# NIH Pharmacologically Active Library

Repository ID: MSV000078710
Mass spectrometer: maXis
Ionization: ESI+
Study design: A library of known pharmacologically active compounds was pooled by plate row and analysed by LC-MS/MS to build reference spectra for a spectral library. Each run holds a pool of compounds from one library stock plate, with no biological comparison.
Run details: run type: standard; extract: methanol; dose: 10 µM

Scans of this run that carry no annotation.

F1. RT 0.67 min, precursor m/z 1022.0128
m/z	I
100.9976	280
445.4340	135
507.4895	210
536.0200	145
619.2297	250
633.1705	160
717.7259	170
718.6700	260
738.8347	200
761.7980	135
797.6603	210
802.6882	145
818.1680	215
910.0526	145
943.9910	1000
944.9532	195
946.0068	150
946.0742	145

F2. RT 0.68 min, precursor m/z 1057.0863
m/z	I
136.0711	654
139.0854	274
293.1656	288
300.9147	359
398.2407	222
411.8155	150
595.7811	196
677.9850	163
710.7257	203
824.2254	203
928.0093	196
942.5145	163
944.0004	1000
944.1284	274
944.9540	203
945.0182	490
945.0643	229
946.0068	190

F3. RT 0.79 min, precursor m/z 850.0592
m/z	I
175.9852	357
233.9897	287
234.9100	217
291.1961	318
330.9024	357
530.9913	233
546.7695	326
550.8121	240
553.8760	302
563.9268	240
566.3731	264
593.7432	302
675.9849	264
703.0429	248
746.1956	248
807.9192	240
807.9882	1000
809.0344	271

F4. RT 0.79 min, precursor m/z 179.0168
m/z	I
101.0005	1000
121.0852	300
131.0596	338
141.9665	146
163.1349	338

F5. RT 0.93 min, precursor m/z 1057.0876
m/z	I
87.0256	241
114.0992	283
135.0056	265
136.0732	632
137.0811	187
138.9986	163
272.0987	253
356.0742	229
554.5034	229
580.9503	247
640.6400	241
943.9822	1000
944.9907	271
946.0500	187
995.9877	175
1003.5699	187
1021.9116	199
1039.9349	271

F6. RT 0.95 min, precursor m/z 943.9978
m/z	I
385.3622	308
447.7643	196
509.9272	145
528.7685	145
546.8573	168
566.9362	117
643.2622	150
653.9476	117
661.5688	126
666.6931	122
761.6442	131
797.7448	117
798.3802	168
831.0051	98
882.0035	112
922.0527	140
922.9353	187
944.0018	1000

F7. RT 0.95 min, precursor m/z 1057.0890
m/z	I
136.0712	451
140.0684	149
301.1357	233
339.8686	158
668.2254	135
677.6172	149
756.8345	153
795.9805	140
833.8246	181
897.0638	223
898.9366	130
936.9866	149
943.9881	1000
944.9430	149
944.9972	144
946.0253	144
984.6678	140
1038.9208	186

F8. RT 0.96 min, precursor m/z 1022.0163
m/z	I
249.0044	238
418.8573	223
606.1447	180
621.6789	209
628.7858	160
691.7196	175
747.6035	175
748.6760	141
748.9865	141
796.8063	160
812.6608	160
870.9257	131
944.0036	1000
944.9535	184
945.0131	165
945.9579	155
955.9442	117
1003.9418	126

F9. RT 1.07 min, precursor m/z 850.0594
m/z	I
247.8970	439
276.9795	396
339.0545	571
409.9435	439
433.9818	637
461.1551	396
511.9968	406
527.8261	583
528.7822	396
543.9661	527
563.9670	472
583.9524	385
675.9757	439
696.0038	450
700.6850	406
808.0073	1000
809.0187	396
846.6327	461

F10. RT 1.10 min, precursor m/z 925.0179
m/z	I
111.9809	29
167.9336	33
175.9877	43
321.9199	34
341.9287	76
453.9414	34
454.9156	52
472.9326	33
565.9667	58
613.4193	34
677.9781	81
678.9692	37
678.9828	31
789.9848	130
790.9938	58
808.0057	33
922.0116	1000
923.0092	288

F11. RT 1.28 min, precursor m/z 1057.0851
m/z	I
136.0695	365
151.9911	178
355.0909	320
484.6651	244
558.0383	147
580.7297	152
601.6597	178
648.7563	137
711.6231	152
720.6620	173
789.9556	228
943.0283	162
943.7558	147
943.9956	1000
945.0065	528
946.0311	173
973.9487	157
1038.9597	152

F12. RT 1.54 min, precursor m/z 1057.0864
m/z	I
136.0704	263
137.0708	157
138.0802	128
347.0762	147
480.2405	61
672.6985	115
744.6021	189
769.9720	160
854.3989	99
883.2922	183
925.8275	147
935.1166	80
940.2302	58
943.9910	1000
944.5195	112
944.9813	311
947.5743	80
1019.9729	119

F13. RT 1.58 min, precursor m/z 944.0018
m/z	I
90.0841	1000
212.7846	667
371.2900	619
472.8410	643
516.8041	977
637.6655	619
648.3552	762
656.6986	905
684.6918	643
720.7949	857
723.1801	714
770.0933	595
773.6102	738
785.9656	643
907.4840	881
913.2432	619
914.8439	952
923.1524	690

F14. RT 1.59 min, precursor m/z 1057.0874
m/z	I
136.0727	542
137.0712	235
478.0402	274
677.9794	212
678.4667	179
710.7784	156
713.7319	190
766.9592	179
782.6658	145
792.8609	151
851.5620	196
854.5336	156
921.9977	156
933.0725	196
943.9933	1000
944.0598	458
944.9623	743
945.9818	201

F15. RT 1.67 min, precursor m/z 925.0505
m/z	I
319.9291	33
453.9474	50
473.9541	30
543.9675	34
545.9588	31
565.9539	62
566.9775	29
657.9586	34
677.9741	107
678.0677	31
678.9931	33
789.9883	105
791.0048	41
922.0112	1000
922.1828	32
922.6749	34
923.0136	328
925.0377	33

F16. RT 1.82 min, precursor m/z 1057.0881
m/z	I
133.1112	208
136.0723	469
137.0813	276
323.9365	292
470.8306	203
543.9517	161
706.7723	177
845.6073	172
941.2556	182
943.9919	1000
944.9254	156
944.9945	208
945.9838	188
946.0354	156
961.9653	161
963.5895	193
1006.5410	167
1022.0078	172

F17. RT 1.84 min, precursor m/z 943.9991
m/z	I
53.0088	280
216.9216	441
368.4500	365
395.4810	516
498.4682	355
498.5126	559
510.0035	484
533.7184	355
601.5667	419
649.6638	473
654.6858	355
673.2151	398
673.3029	430
722.2869	398
790.0616	409
804.5953	344
838.4576	301
943.9869	1000

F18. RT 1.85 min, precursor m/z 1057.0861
m/z	I
62.0933	296
132.1325	283
136.0731	987
326.8916	197
608.7839	211
655.0729	250
676.0119	151
687.6745	197
751.1723	217
774.9177	263
832.2505	164
844.0401	224
877.9236	171
909.0141	217
914.8263	158
943.1257	171
943.9977	1000
946.0068	184

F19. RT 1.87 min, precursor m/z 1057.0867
m/z	I
136.0724	745
137.0694	143
139.0831	143
381.1812	127
607.7238	167
624.8095	147
707.0218	131
751.7127	104
755.9862	64
760.6615	116
919.8301	151
922.0287	100
937.6144	104
939.4072	80
943.9924	1000
944.9941	422
946.0015	259
1039.9670	92

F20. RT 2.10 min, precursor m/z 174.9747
m/z	I
108.0333	700
112.9941	443
120.0535	329
120.9383	1000
138.9493	671
142.0612	757
155.9002	386
156.9647	557
171.1054	586

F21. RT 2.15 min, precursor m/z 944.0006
m/z	I
100.9560	659
149.0170	902
292.9069	659
337.1919	829
460.8521	756
540.7403	659
556.0279	610
648.7971	756
690.7214	659
700.0376	585
712.0535	927
713.0258	659
713.2969	902
719.0068	707
752.7502	805
765.6269	707
810.5973	683
827.8472	1000

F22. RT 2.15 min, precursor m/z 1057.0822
m/z	I
70.0248	169
132.9874	139
136.0712	470
137.0770	199
139.0410	173
332.8602	105
350.9959	158
515.7285	135
524.7717	128
551.7137	132
629.0858	120
638.7224	165
649.6694	150
942.4603	158
944.0029	1000
944.9639	135
945.0060	154
946.9813	135

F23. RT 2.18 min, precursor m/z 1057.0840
m/z	I
101.8499	177
136.0714	602
137.0788	134
524.8584	129
526.2638	204
693.1821	183
706.6252	247
708.6902	151
716.7350	177
804.5960	156
943.9948	1000
944.9995	672
945.0529	183
945.9932	183
946.2526	172
949.4512	183
975.9440	129
1040.9177	172

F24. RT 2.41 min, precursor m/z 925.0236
m/z	I
321.9273	44
431.9328	42
451.9560	32
453.9416	55
454.9375	56
456.9332	32
565.9658	83
657.9642	54
677.9728	61
678.9622	28
789.9954	112
790.9973	41
792.0013	37
913.0751	31
921.7805	29
922.0082	1000
922.7899	32
923.0109	332

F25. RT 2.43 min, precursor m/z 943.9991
m/z	I
173.9918	328
292.8760	172
294.8618	336
469.2041	297
584.7510	234
611.9457	164
638.3648	375
666.1484	227
666.7444	172
695.8777	242
699.0843	195
730.7796	250
730.8173	156
732.5078	320
792.5308	195
871.1077	445
921.9862	125
943.9922	1000

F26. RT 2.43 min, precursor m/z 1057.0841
m/z	I
56.9877	238
114.1055	262
132.1074	232
136.0731	881
137.0786	244
140.0707	214
259.7623	232
381.2938	185
436.7394	226
561.9663	244
790.0001	173
878.6256	214
943.9875	1000
944.9647	274
945.0084	232
1001.6853	238
1013.9498	214
1024.9950	220

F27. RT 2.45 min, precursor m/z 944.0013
m/z	I
121.8836	106
295.2038	426
413.7648	596
478.6937	1000
507.7902	745
538.8718	617
565.9464	702
566.7990	596
581.0511	851
657.9341	489
686.1046	404
735.1392	447
783.0731	426
857.9580	617
916.4769	511
921.9684	234
927.4035	340
928.9498	851

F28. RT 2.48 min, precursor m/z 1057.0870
m/z	I
93.0706	121
134.9963	164
136.0702	1000
137.0748	203
138.0521	117
669.0897	110
705.2283	135
705.2917	153
725.6498	121
801.6732	125
913.3455	114
915.9701	107
934.3985	135
943.9886	769
944.4705	117
944.9783	182
950.5789	107
977.9958	132

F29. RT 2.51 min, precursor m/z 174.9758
m/z	I
100.9878	444
106.9890	434
108.9953	333
114.1522	283
116.9270	384
116.9809	444
120.9395	465
138.9554	212
154.9770	303
156.9572	1000
156.9831	404

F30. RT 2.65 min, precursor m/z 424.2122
m/z	I
100.9620	254
114.1035	324
143.0047	286
152.0377	195
188.0539	184
189.0652	195
197.9663	243
198.0410	443
206.0709	184
216.0511	1000
233.0679	238
234.0593	243
283.1384	195
306.1232	178
311.1386	406
312.7967	200
329.9471	205
352.8479	265

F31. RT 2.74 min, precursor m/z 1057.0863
m/z	I
136.0742	321
139.0080	89
139.0385	119
157.0805	111
455.2968	111
481.9390	111
770.7955	94
773.6993	97
792.6429	108
798.2003	156
838.7172	121
926.9669	92
936.1704	89
943.9938	1000
944.0731	111
944.9864	226
946.0194	108
962.1575	92

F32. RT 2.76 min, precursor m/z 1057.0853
m/z	I
115.1476	123
136.0414	157
136.0745	633
137.0741	96
154.0791	108
638.7372	108
685.7242	99
715.6588	133
721.9557	105
730.3925	108
768.9512	133
812.5987	93
862.5758	102
868.7130	96
902.1146	219
943.8843	99
943.9876	1000
945.0193	194

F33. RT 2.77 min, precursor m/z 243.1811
m/z	I
70.0948	191
88.0162	266
99.0410	266
100.0460	335
101.0219	179
102.0894	1000
102.9031	64
115.9778	231
123.1186	364
124.1131	197
127.0327	260
127.0484	69
145.0486	231
146.0555	243
152.9496	173
201.9657	202
202.1048	434
203.1157	231

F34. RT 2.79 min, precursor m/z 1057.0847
m/z	I
81.0114	161
136.0717	1000
140.0613	166
501.7577	166
663.5568	171
669.1211	141
705.7098	211
778.7234	221
790.6270	176
922.0589	146
943.3276	171
943.9845	673
944.9695	146
945.0165	352
945.1101	171
946.0439	186
974.1163	231
996.0115	166

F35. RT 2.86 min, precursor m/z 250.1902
m/z	I
46.9223	302
99.0412	206
101.0239	231
103.0971	261
116.1049	1000
117.1167	256
123.1158	623
124.1175	256
126.0542	211
130.1292	231
144.9846	231
145.0494	729
155.1086	221
162.0789	256
198.9083	246
198.9314	281
202.1051	739
203.1173	286

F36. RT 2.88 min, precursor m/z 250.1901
m/z	I
59.9339	382
89.0989	125
116.1040	1000
123.1134	349
124.0466	250
138.0850	342
142.1111	276
145.0521	303
174.9857	184
180.0641	237
198.9055	290
198.9252	46
202.1057	395
217.0654	243
232.9221	290
234.9499	151
246.0360	250

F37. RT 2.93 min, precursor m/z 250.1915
m/z	I
88.1096	104
91.1205	167
95.0862	167
96.0922	140
102.0888	707
116.1065	1000
118.9156	126
123.0753	171
123.1170	464
124.1286	171
126.0743	288
140.1438	198
142.1199	221
145.0493	212
170.0604	189
171.1055	207
216.9334	257
234.9449	171

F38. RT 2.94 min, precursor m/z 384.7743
m/z	I
78.9324	226
102.0897	807
123.1137	1000
128.1022	375
145.0445	153
166.1577	141
193.1400	234
202.1062	274
229.1976	169
231.1211	169
234.0077	153
284.1942	238
285.1862	149
299.3252	157
302.1902	210
314.2203	149
324.2107	141
350.2243	165

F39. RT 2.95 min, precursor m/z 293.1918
m/z	I
84.9475	147
92.0673	155
94.0777	151
99.0495	171
102.0908	1000
118.9244	215
123.1173	319
124.1140	163
129.0508	139
139.1490	159
145.0460	781
146.0508	159
158.0601	151
173.1110	263
174.8937	163
193.1429	187
202.1057	458
203.1103	163

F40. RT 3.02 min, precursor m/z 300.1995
m/z	I
56.9653	193
68.8952	190
99.0430	438
101.0200	197
102.0897	449
115.0411	544
115.0687	245
123.1149	412
126.0554	248
143.0938	643
145.0487	442
147.0652	219
160.0683	190
169.0974	354
202.1075	1000
216.1230	894
227.1416	281
245.1519	303

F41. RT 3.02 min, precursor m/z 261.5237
m/z	I
53.0089	168
70.0665	182
77.9787	161
95.0837	289
99.0463	179
102.0897	437
116.1058	313
121.1005	175
123.1142	505
126.9946	151
128.1074	210
142.1204	278
144.0635	175
145.0491	1000
162.9265	192
166.1638	155
184.1711	179
202.1060	354

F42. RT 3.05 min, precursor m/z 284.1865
m/z	I
94.0623	167
97.0880	163
99.0445	348
101.0227	199
102.0268	503
102.0867	170
123.1169	377
143.0878	207
145.0479	747
145.0782	192
171.1030	163
183.1138	257
185.1150	167
202.1059	1000
203.1144	225
204.1169	235
212.8140	196
229.1298	174

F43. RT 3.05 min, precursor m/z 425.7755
m/z	I
70.9272	299
95.0843	364
102.0871	310
117.0780	288
123.1155	266
143.0892	467
145.0511	755
184.1294	266
185.1337	326
197.1411	446
202.0761	370
202.1069	1000
245.1451	272
261.2178	272
284.1944	560
285.1859	641
325.7307	293
327.2268	304

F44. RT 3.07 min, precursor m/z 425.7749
m/z	I
65.9243	217
123.1140	1000
143.0891	366
145.0477	312
175.9982	192
184.1300	989
197.1404	192
202.1053	467
204.1098	228
227.1392	228
228.1177	243
285.1845	352
285.6860	207
304.1899	192
324.2119	312
325.2261	185
326.8918	196
367.2512	308

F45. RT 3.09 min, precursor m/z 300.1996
m/z	I
47.0655	156
99.0432	751
100.0480	143
101.0224	249
102.0889	645
102.1131	143
103.0944	266
105.0687	169
107.0818	140
123.1121	422
128.1162	153
129.1185	140
133.0539	163
145.0480	1000
159.0641	472
202.1029	355
216.1250	223
223.9607	156

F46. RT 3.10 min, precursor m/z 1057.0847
m/z	I
129.8704	354
136.0704	604
223.1007	226
282.1678	232
532.5283	305
533.9623	183
585.7623	256
590.6814	250
691.0401	195
702.7994	201
709.8242	219
829.7090	232
878.6612	195
888.6841	226
926.0037	219
943.9869	1000
944.9914	366
945.0475	262

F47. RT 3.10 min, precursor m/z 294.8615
m/z	I
99.0768	259
115.0686	337
123.1158	618
124.1257	287
126.0556	270
137.9727	275
143.0933	500
145.0501	494
156.1016	270
159.0668	719
162.0748	348
163.1499	253
166.9908	264
184.0872	303
202.1064	1000
216.1205	444
227.1424	382
284.1866	303

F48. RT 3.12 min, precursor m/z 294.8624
m/z	I
52.9552	349
85.9538	331
93.0495	308
102.0909	485
103.0963	260
107.0838	296
108.0871	278
115.0365	308
121.1025	290
123.1134	793
143.0940	349
145.0482	1000
146.0458	260
170.0760	278
202.1089	787
203.1128	308
216.1180	408
245.1500	444

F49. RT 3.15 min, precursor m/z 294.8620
m/z	I
97.0252	229
102.0608	239
102.0899	1000
123.1150	668
124.1175	268
126.0542	263
143.0901	342
145.0466	561
146.0530	254
159.0593	219
160.0756	224
162.0730	424
201.8751	283
202.1060	932
203.1043	322
234.0077	249
243.1379	224
262.9765	249

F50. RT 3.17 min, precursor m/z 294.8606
m/z	I
48.9939	265
90.9324	304
102.0897	707
115.0429	265
116.9486	304
123.1163	381
143.0935	884
145.0493	1000
159.0623	530
162.0813	525
192.1315	321
202.1027	663
205.0063	271
216.1207	448
228.1143	254
229.1372	271
242.9919	271
244.9795	293

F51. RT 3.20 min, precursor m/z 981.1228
m/z	I
241.0513	333
376.9955	181
399.0356	261
415.0163	217
425.0592	289
441.0443	374
491.0519	1000
492.0609	478
501.5254	189
508.0184	233
510.0157	189
513.0376	859
515.5198	189
517.4875	181
519.4680	185
522.9943	201
525.9708	185
535.0245	623

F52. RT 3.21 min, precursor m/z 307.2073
m/z	I
85.9686	155
99.0444	171
102.0867	296
115.0387	312
116.0378	260
116.1041	1000
117.1166	148
123.1153	780
127.0439	181
136.9250	151
145.0487	756
159.0631	227
202.1065	869
207.0278	178
213.1595	168
216.1182	303
228.1193	164
262.9802	164

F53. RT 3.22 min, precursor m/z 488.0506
m/z	I
163.0331	570
207.0213	1000
227.9983	950
229.0181	590
241.0476	730
242.0282	450
245.0465	480
256.0291	590
263.0125	450
264.0561	480
281.0015	470
281.9973	520
285.0353	760
285.1816	460
422.9695	470
424.6536	470
434.9487	540
447.0673	760

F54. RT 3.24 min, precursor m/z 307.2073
m/z	I
71.8757	355
115.0408	467
116.1062	757
117.1145	439
120.0404	458
129.0484	411
137.0135	467
146.1156	393
159.0624	439
170.0371	458
187.0453	365
202.1094	1000
216.1280	383
228.1202	533
230.9517	533
238.0870	505
261.1565	393
305.1504	383

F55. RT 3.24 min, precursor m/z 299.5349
m/z	I
75.0314	295
99.0425	371
100.0421	324
102.0884	329
102.1031	286
115.0357	395
116.1055	814
123.1159	643
143.0919	490
145.0503	719
156.1042	243
159.0589	291
193.1400	276
200.1397	281
202.1066	1000
206.0851	248
216.1244	643
228.1218	357

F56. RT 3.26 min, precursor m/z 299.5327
m/z	I
93.0534	338
95.0763	317
99.0432	559
102.0910	545
104.1324	490
105.0708	331
116.1053	607
122.8634	338
123.1152	1000
143.0903	303
145.0465	669
146.1180	317
159.0775	303
198.0446	352
200.9938	290
208.9409	365
216.1206	393
268.7896	359

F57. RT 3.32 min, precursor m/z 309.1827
m/z	I
68.9827	212
99.0431	217
102.0908	291
115.0384	281
119.1110	281
120.0548	1000
122.0528	302
123.1182	217
145.0541	254
146.0571	254
156.9358	259
159.0654	233
161.0921	286
202.1099	270
216.1223	413
227.1621	212
232.9979	217
246.1326	265

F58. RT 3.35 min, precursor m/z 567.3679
m/z	I
77.0167	295
123.1166	421
145.0422	242
149.9808	263
154.9475	232
166.1475	274
202.1080	458
203.1007	274
284.1867	558
285.1839	1000
301.0530	237
319.0122	258
338.8752	295
404.1892	263
485.2809	511
486.2614	337
486.2966	290
567.3677	763

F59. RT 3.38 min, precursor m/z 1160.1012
m/z	I
114.9855	54
116.9617	60
207.1009	54
214.8894	58
237.1515	55
239.0879	1000
239.1757	81
240.0045	81
240.0569	75
240.0874	333
241.0715	140
254.0649	54
491.2695	60
548.9266	54
550.2145	74
630.7847	60
964.0736	55
1148.5325	58

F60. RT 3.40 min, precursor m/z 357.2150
m/z	I
95.0830	527
99.0395	354
99.0590	315
115.0394	504
123.1164	748
128.0689	465
141.0761	370
143.0934	779
144.0680	331
145.0476	1000
159.0623	708
202.1039	630
203.1072	339
212.1697	543
216.1152	599
270.9344	354
284.1774	386
335.2319	339

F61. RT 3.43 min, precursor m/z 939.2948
m/z	I
120.8661	144
136.0624	135
195.0073	254
206.1056	1000
206.9746	141
265.0450	703
451.9860	138
470.1359	128
490.8454	131
524.8535	153
615.8170	131
660.1004	150
661.5177	159
694.0099	135
727.5119	131
737.0830	174
752.1765	128
779.9291	138

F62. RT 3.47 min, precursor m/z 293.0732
m/z	I
99.0451	376
102.0890	273
107.0653	279
109.0328	333
118.9187	630
123.1172	297
126.0497	297
136.0587	1000
136.9291	715
138.9611	297
165.1517	315
172.9511	418
179.1091	279
192.0222	345
202.1071	364
210.0293	285
268.9675	739
271.9976	327

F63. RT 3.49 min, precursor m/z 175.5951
m/z	I
74.0639	289
90.0086	259
94.0603	254
98.0178	249
103.0518	502
104.0450	254
106.0655	254
107.0688	477
109.0456	325
117.0515	269
118.0578	320
119.0706	244
120.0795	492
130.0633	234
131.0709	447
141.0570	305
145.0284	1000
146.0191	239

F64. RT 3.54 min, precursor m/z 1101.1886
m/z	I
51.9060	182
55.0187	134
59.9077	202
106.0749	158
133.9831	138
163.1478	1000
180.1716	751
181.1233	217
181.1778	182
182.1775	198
242.0715	265
343.2271	186
346.8058	150
587.1892	154
730.6292	182
816.3362	162
944.9546	154
1066.8337	170

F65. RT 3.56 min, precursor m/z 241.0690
m/z	I
88.9824	171
91.0540	324
107.0818	432
158.0974	333
163.1525	1000
164.1506	406
181.0884	135
184.1196	369
185.0904	469
194.9393	252
199.0570	333
208.1102	153
235.8778	270

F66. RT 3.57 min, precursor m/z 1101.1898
m/z	I
62.0682	44
81.9799	48
83.0647	46
93.9580	44
112.9307	44
118.8896	38
126.8398	43
151.0135	39
153.8518	41
154.1680	51
160.1336	47
163.1465	741
164.1504	94
180.1722	1000
181.1726	119
182.1809	37
259.0571	38
528.6633	39

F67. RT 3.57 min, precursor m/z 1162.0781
m/z	I
123.0422	233
158.9846	137
240.1892	187
241.0197	105
241.0658	1000
260.0965	132
269.9394	105
270.1094	155
569.9877	196
673.2824	160
729.0535	110
745.6131	169
758.6974	142
812.1049	123
928.6342	192
943.9574	132
944.0347	155
985.9988	155

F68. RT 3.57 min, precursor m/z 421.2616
m/z	I
107.0921	221
140.9201	209
163.1416	213
202.9172	209
205.0691	174
215.0525	190
227.1262	225
228.0540	190
240.0011	206
245.9922	206
260.1068	356
262.1000	277
263.1028	253
270.0993	221
272.1035	340
295.1759	198
343.1976	170
421.2663	1000

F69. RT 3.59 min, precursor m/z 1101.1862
m/z	I
78.0156	48
122.0331	53
125.1686	81
163.1480	646
180.0948	74
180.1729	1000
181.1774	198
183.0947	49
186.0801	49
277.1485	46
311.6675	65
608.7889	90
638.8779	44
696.7287	50
806.6406	42
860.8286	51
863.8036	55
921.7144	48

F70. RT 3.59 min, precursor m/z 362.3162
m/z	I
70.0015	134
107.0842	125
117.1575	106
118.0598	145
132.8634	161
157.0156	142
163.1470	1000
164.1496	123
165.1620	145
180.1709	187
181.1741	103
202.1127	106
203.1085	170
219.0345	120
232.0843	125
245.0441	123
265.8899	123
284.1774	106

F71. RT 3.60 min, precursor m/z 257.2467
m/z	I
103.0768	292
107.0833	514
135.1097	375
145.9376	354
153.0259	347
153.9259	368
163.1487	1000
168.0909	431
169.0807	299
171.1002	257
180.9117	292
184.0980	236
194.0982	264
197.0990	285
216.9305	292
240.1799	326
240.2046	243
242.1798	250

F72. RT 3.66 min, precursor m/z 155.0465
m/z	I
72.0783	281
81.0167	359
98.9992	1000
116.0592	352
120.9602	367
124.0044	328
126.0117	320
133.9738	250
139.0056	297

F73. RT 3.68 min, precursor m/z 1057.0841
m/z	I
136.0707	199
281.0354	194
343.8983	172
454.2906	172
511.2537	172
575.6991	210
586.8560	199
598.5192	220
691.6049	188
725.4890	274
774.1143	263
821.0568	210
831.7393	215
943.4860	204
943.9882	1000
944.9736	231
945.9821	274
985.5795	204

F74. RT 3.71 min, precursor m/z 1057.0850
m/z	I
54.9390	344
67.9747	398
136.0702	844
137.0834	453
177.0957	266
243.0727	312
470.7576	242
561.1127	289
607.5078	344
608.0083	344
709.3257	352
754.7443	258
786.9877	281
927.0275	281
943.9575	414
944.0093	1000
944.7280	258
944.9941	234
